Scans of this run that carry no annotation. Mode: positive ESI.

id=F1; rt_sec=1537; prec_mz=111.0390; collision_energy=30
m/z (Th)	I(rel)
69.983	6.4
74.009	5.0
78.999	19.7
88.005	100.0
97.010	17.5

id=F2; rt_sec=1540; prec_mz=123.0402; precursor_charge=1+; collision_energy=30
m/z (Th)	I(rel)
81.070	77.6
95.049	100.0
100.024	87.9
113.964	85.3

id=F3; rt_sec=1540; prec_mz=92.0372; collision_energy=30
m/z (Th)	I(rel)
52.019	100.0
66.557	25.1
66.751	23.4
89.002	76.9

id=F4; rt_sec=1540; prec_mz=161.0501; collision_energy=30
m/z (Th)	I(rel)
55.935	17.6
78.950	16.6
96.961	10.7
97.992	11.3
101.950	74.6
114.956	21.2
114.971	36.1
119.961	25.1
120.023	25.9
132.969	15.4
137.987	94.9
138.034	100.0
161.049	17.1

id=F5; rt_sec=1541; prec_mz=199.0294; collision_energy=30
m/z (Th)	I(rel)
69.070	38.0
74.097	91.9
106.992	35.6
111.117	41.1
125.003	51.3
129.979	35.8
139.964	48.7
157.975	39.0
158.003	100.0
175.963	39.8

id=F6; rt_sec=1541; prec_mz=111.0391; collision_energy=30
m/z (Th)	I(rel)
55.055	5.8
78.999	20.7
88.005	100.0
97.010	14.5

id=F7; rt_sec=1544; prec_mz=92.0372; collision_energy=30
m/z (Th)	I(rel)
52.019	94.4
56.894	21.6
86.080	24.6
89.002	100.0

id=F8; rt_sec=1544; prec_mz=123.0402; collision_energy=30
m/z (Th)	I(rel)
72.937	85.3
90.948	63.9
91.104	38.7
95.050	100.0
100.025	71.7
113.963	56.6

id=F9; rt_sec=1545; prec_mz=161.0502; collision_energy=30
m/z (Th)	I(rel)
55.935	11.1
78.950	23.1
96.961	12.4
97.992	9.6
101.950	100.0
114.956	22.1
114.971	35.5
119.960	27.1
120.024	16.4
132.968	17.6
137.970	11.9
137.987	95.0
138.034	98.5
161.050	35.0

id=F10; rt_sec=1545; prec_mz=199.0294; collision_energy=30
m/z (Th)	I(rel)
69.070	48.7
74.096	100.0
100.075	31.1
106.992	70.8
139.963	26.4
148.042	27.1
157.974	43.3
158.003	91.2

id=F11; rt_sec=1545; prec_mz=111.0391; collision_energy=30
m/z (Th)	I(rel)
69.070	6.2
78.999	16.7
87.004	6.6
88.005	100.0
97.010	12.8

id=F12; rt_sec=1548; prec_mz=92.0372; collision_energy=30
m/z (Th)	I(rel)
52.019	55.5
56.406	19.7
82.471	20.6
89.002	100.0

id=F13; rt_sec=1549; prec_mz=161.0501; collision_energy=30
m/z (Th)	I(rel)
55.935	12.1
78.950	19.8
96.961	11.9
97.991	12.4
101.950	100.0
114.956	28.0
114.971	32.1
119.961	25.1
120.024	21.1
130.064	8.3
137.987	87.6
138.034	88.0
138.986	13.1
161.050	28.3

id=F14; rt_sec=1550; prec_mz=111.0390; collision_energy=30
m/z (Th)	I(rel)
78.999	20.2
87.004	9.3
88.005	100.0
97.010	8.0

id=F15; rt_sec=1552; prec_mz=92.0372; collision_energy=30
m/z (Th)	I(rel)
52.019	90.7
53.908	27.0
60.324	30.4
89.003	100.0

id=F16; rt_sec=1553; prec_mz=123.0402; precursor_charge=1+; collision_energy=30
m/z (Th)	I(rel)
72.903	34.4
81.071	38.9
85.104	33.6
93.027	34.6
95.049	47.1
100.025	100.0
113.963	43.3

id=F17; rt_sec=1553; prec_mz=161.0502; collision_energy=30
m/z (Th)	I(rel)
74.095	5.2
78.950	13.9
96.961	8.2
97.991	9.5
101.950	84.5
114.956	15.3
114.971	33.9
116.002	11.4
119.961	27.7
120.024	22.4
132.968	10.1
137.987	100.0
138.034	98.1
161.051	20.6

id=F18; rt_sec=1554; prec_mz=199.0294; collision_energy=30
m/z (Th)	I(rel)
69.070	54.8
74.096	100.0
81.071	32.5
106.992	47.2
157.974	45.5
158.003	75.2

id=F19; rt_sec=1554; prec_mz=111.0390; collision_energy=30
m/z (Th)	I(rel)
55.055	10.1
77.999	12.8
78.999	23.2
88.005	100.0
97.010	18.0

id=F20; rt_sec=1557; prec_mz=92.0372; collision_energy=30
m/z (Th)	I(rel)
52.018	45.2
82.014	21.0
89.002	100.0
92.037	21.4

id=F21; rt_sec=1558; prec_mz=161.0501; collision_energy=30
m/z (Th)	I(rel)
55.935	10.9
58.978	6.4
78.950	18.0
96.961	10.1
97.992	12.6
101.950	91.5
114.956	18.9
114.971	36.5
119.960	26.6
120.024	21.7
137.987	100.0
138.034	86.8
138.986	11.2
161.050	23.7

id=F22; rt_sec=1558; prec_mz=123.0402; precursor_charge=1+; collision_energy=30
m/z (Th)	I(rel)
67.055	83.7
82.014	88.7
95.049	100.0
101.884	81.3

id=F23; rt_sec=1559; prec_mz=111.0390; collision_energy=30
m/z (Th)	I(rel)
78.999	23.6
88.005	100.0
97.010	14.8

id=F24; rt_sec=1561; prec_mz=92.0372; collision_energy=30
m/z (Th)	I(rel)
52.019	32.4
56.240	21.6
76.524	20.9
79.997	25.5
89.003	100.0

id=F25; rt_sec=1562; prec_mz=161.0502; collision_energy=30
m/z (Th)	I(rel)
55.935	8.7
78.950	15.3
96.961	10.2
97.992	6.7
101.950	67.3
114.956	14.5
114.971	28.3
119.961	18.9
120.024	10.8
132.969	7.4
137.987	100.0
138.034	73.7
138.986	11.9
161.051	20.2

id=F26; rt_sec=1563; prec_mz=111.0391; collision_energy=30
m/z (Th)	I(rel)
50.910	7.7
69.070	7.6
69.933	9.0
72.067	7.3
78.999	22.4
88.005	100.0
97.010	13.6

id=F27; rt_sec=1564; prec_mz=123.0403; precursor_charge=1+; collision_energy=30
m/z (Th)	I(rel)
72.937	56.4
81.070	77.2
95.049	82.7
98.963	49.3
100.024	58.5
117.966	100.0

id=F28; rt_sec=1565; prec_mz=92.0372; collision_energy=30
m/z (Th)	I(rel)
52.019	53.5
59.848	22.9
64.233	23.6
72.553	24.3
89.002	100.0

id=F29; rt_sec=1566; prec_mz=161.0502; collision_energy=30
m/z (Th)	I(rel)
55.935	7.4
78.950	15.6
96.961	7.8
97.992	7.6
101.950	72.0
114.957	11.7
114.971	30.9
116.002	9.1
119.961	23.5
120.024	20.4
137.987	100.0
138.034	78.6
161.051	19.7

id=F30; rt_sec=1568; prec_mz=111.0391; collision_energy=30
m/z (Th)	I(rel)
78.999	24.3
83.049	6.1
87.005	7.7
88.005	100.0
91.917	6.4
97.010	17.4
101.025	7.6

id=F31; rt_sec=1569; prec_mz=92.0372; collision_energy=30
m/z (Th)	I(rel)
52.018	79.3
52.149	37.2
52.152	34.2
54.466	37.9
89.002	100.0
90.002	46.7

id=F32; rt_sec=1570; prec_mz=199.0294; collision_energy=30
m/z (Th)	I(rel)
58.900	25.2
69.070	46.5
74.096	100.0
106.992	71.6
123.057	29.2
125.003	41.9
139.964	35.2
155.158	29.0
158.002	42.2

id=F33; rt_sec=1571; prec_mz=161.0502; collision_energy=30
m/z (Th)	I(rel)
55.934	11.0
78.950	18.2
96.961	8.2
97.991	9.7
101.950	73.7
114.956	19.4
114.971	25.0
116.002	5.6
119.960	16.5
120.023	19.2
137.987	100.0
138.034	75.2
138.986	8.0
161.051	24.0

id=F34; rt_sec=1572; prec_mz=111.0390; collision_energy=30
m/z (Th)	I(rel)
78.999	15.3
88.005	100.0
97.010	20.7

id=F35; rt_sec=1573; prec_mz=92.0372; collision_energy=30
m/z (Th)	I(rel)
52.019	30.2
59.930	26.0
85.972	23.1
89.002	100.0

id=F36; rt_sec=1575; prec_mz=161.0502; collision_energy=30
m/z (Th)	I(rel)
78.950	17.9
96.961	8.4
97.991	10.0
101.950	83.2
107.079	5.4
114.956	16.6
114.971	29.1
116.002	5.5
119.961	19.0
120.023	13.5
137.987	100.0
138.034	57.6
138.986	6.0
161.050	16.6

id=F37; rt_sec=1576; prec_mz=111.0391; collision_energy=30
m/z (Th)	I(rel)
78.999	21.8
88.005	100.0
97.010	17.6

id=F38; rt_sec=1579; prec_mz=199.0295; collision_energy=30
m/z (Th)	I(rel)
57.070	27.2
69.070	30.5
70.969	27.1
74.096	100.0
106.992	78.6
111.116	39.0
125.003	32.5
140.821	28.4
148.094	27.5
158.003	52.4

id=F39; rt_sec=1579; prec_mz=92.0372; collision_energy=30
m/z (Th)	I(rel)
52.019	49.3
62.883	27.4
89.002	100.0
90.001	29.3

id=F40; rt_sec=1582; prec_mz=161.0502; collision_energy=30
m/z (Th)	I(rel)
78.950	15.8
96.961	4.7
97.991	8.6
101.950	58.0
114.956	11.7
114.972	20.7
119.961	21.3
120.024	10.0
137.987	100.0
138.034	52.5
138.986	6.1
139.063	4.1
161.050	17.5

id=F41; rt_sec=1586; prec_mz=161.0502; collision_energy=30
m/z (Th)	I(rel)
57.935	5.1
78.950	19.0
96.961	8.3
97.992	13.5
101.950	79.2
114.957	12.6
114.971	28.3
116.002	9.5
119.961	24.6
120.024	15.9
137.987	100.0
138.034	51.6
138.986	10.5
161.051	12.0

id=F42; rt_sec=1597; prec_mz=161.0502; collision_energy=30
m/z (Th)	I(rel)
78.950	14.0
96.961	13.0
97.992	9.6
101.950	66.9
114.956	12.4
114.971	27.3
116.002	9.0
119.961	28.4
120.024	16.9
137.987	100.0
138.034	51.3
138.987	14.1
161.049	11.7

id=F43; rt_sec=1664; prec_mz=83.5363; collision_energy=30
m/z (Th)	I(rel)
61.588	100.0

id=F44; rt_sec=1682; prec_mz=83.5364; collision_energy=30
m/z (Th)	I(rel)
56.607	100.0
62.313	90.5
72.249	95.8

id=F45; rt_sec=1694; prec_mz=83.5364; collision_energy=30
m/z (Th)	I(rel)
59.080	98.4
63.023	100.0
67.190	92.8

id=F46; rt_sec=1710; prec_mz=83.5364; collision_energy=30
m/z (Th)	I(rel)
53.061	84.3
75.083	100.0

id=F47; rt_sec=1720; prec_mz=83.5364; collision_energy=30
m/z (Th)	I(rel)
64.684	97.8
69.245	100.0

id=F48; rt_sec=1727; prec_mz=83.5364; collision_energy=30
m/z (Th)	I(rel)
67.490	100.0

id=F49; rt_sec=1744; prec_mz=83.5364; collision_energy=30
m/z (Th)	I(rel)
63.023	100.0
70.527	89.5

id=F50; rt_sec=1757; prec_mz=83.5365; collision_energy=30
m/z (Th)	I(rel)
64.665	100.0

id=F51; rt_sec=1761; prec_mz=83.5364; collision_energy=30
m/z (Th)	I(rel)
63.902	100.0
76.429	90.3

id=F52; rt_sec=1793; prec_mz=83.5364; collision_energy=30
m/z (Th)	I(rel)
50.961	100.0
53.389	83.7
53.817	84.9
66.097	86.1
76.196	94.2
77.638	87.5

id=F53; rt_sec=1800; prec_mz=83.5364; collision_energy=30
m/z (Th)	I(rel)
64.618	93.7
66.179	79.7
74.529	86.1
80.111	100.0

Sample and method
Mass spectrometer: Thermo Q Exactive Orbitrap
Run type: pooled QC
Sample: material: Feces; chromatography: Reversed phase; Thermo Hypersil GOLD aQ (100 x 2.1mm,1.9um)
Data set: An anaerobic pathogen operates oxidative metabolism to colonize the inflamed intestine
